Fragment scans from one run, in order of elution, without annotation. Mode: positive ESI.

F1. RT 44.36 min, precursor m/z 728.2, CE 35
325.1 : 28
358.3 : 13
397.5 : 15
420.4 : 24
456.1 : 19
487.0 : 66
528.2 : 11
529.4 : 27
564.1 : 12
565.5 : 21
632.5 : 13
635.7 : 23
642.1 : 13
651.4 : 21
652.3 : 16
666.3 : 13
667.4 : 12
671.7 : 23
673.0 : 13
681.8 : 18
683.2 : 19
685.2 : 23
690.3 : 26
692.2 : 17
706.2 : 14
707.6 : 15
709.2 : 100
710.3 : 12

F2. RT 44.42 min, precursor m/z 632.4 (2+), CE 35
256.1 : 25
284.1 : 48
340.2 : 46
397.1 : 22
455.2 : 20
490.8 : 38
512.2 : 58
575.9 : 28
598.3 : 22
607.2 : 18
623.6 : 68
712.4 : 68
713.4 : 21
752.4 : 53
753.5 : 51
825.4 : 20
867.4 : 100
868.5 : 37
924.4 : 97
925.5 : 40
980.5 : 92
981.5 : 31
995.4 : 30
996.5 : 18
1090.8 : 28
1091.7 : 28
1108.5 : 50
1109.6 : 26

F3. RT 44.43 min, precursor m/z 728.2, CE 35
272.9 : 22
324.8 : 60
439.3 : 20
487.0 : 90
497.4 : 30
527.0 : 25
534.9 : 22
566.0 : 55
567.6 : 35
597.4 : 31
598.7 : 41
601.2 : 28
619.1 : 27
628.5 : 27
654.8 : 47
664.5 : 31
668.9 : 36
673.0 : 23
681.8 : 100
683.0 : 24
684.1 : 33
691.4 : 29
700.3 : 36
701.3 : 22
709.4 : 99
710.3 : 52
711.5 : 25
715.8 : 32

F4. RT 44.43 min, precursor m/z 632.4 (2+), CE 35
256.0 : 19
283.9 : 57
340.2 : 49
397.2 : 27
490.9 : 51
512.2 : 67
576.1 : 33
598.4 : 34
623.3 : 56
624.0 : 63
625.3 : 29
712.3 : 65
734.8 : 23
752.4 : 61
753.4 : 48
754.4 : 17
825.3 : 28
867.4 : 100
868.4 : 50
924.4 : 93
925.5 : 36
980.4 : 93
981.5 : 53
995.5 : 33
1090.4 : 23
1091.4 : 38
1108.4 : 61
1109.7 : 27

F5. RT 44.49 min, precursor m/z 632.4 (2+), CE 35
269.2 : 16
284.0 : 53
340.3 : 36
397.2 : 21
491.1 : 44
512.3 : 48
575.9 : 20
576.5 : 14
598.5 : 31
599.4 : 13
607.4 : 13
623.7 : 69
712.3 : 75
713.4 : 18
735.5 : 15
752.4 : 42
753.4 : 44
867.5 : 100
868.4 : 28
924.4 : 72
925.5 : 24
962.5 : 14
980.5 : 60
981.5 : 29
995.5 : 29
1091.6 : 26
1108.4 : 52
1109.5 : 23

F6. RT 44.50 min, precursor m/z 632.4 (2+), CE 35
256.0 : 26
284.0 : 47
340.1 : 57
397.2 : 23
470.3 : 18
491.0 : 33
512.3 : 67
513.4 : 20
576.0 : 33
598.3 : 32
599.5 : 21
623.7 : 85
624.7 : 24
625.4 : 21
712.4 : 60
752.3 : 41
753.5 : 47
825.5 : 25
867.4 : 80
868.5 : 35
924.4 : 89
925.4 : 51
980.5 : 100
981.5 : 48
995.5 : 32
1091.4 : 28
1108.4 : 53
1109.5 : 23

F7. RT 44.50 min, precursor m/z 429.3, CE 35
160.0 : 24
174.0 : 15
190.2 : 8
207.1 : 21
217.4 : 11
229.0 : 13
230.2 : 10
235.0 : 11
236.0 : 6
266.9 : 100
291.1 : 4
301.6 : 4
313.0 : 21
325.2 : 6
326.0 : 6
341.2 : 5
345.7 : 5
348.7 : 8
367.3 : 5
368.5 : 5
375.1 : 6
393.2 : 13
397.3 : 14
398.1 : 10
411.2 : 55
412.2 : 5
414.1 : 4
419.9 : 8

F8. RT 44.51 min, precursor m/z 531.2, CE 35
175.0 : 7
207.0 : 99
351.1 : 30
369.2 : 100
513.3 : 9

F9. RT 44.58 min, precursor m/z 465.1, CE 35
303.0 : 100
447.2 : 8

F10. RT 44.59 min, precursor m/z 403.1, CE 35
166.9 : 24
213.1 : 6
355.2 : 5
367.2 : 6
372.4 : 10
373.0 : 70
384.6 : 12
385.2 : 100

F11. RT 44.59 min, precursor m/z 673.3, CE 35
204.0 : 4
219.1 : 21
220.1 : 47
221.1 : 6
275.1 : 18
291.1 : 84
292.2 : 19
437.2 : 11
454.4 : 9
493.3 : 14
494.3 : 6
509.4 : 42
510.6 : 25
511.3 : 100
512.4 : 43
527.3 : 57
528.3 : 25
655.3 : 8
656.3 : 24
657.4 : 9

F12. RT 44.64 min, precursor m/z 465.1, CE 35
303.1 : 100

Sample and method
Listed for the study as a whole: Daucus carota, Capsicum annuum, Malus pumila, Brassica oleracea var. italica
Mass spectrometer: LTQ-FT (Thermo Fisher Scientific)
Sample: tissue: stalk and floret; organism: Brassica oleracea var. italica; isolate: KDRI2022_SE62_KP002
Study: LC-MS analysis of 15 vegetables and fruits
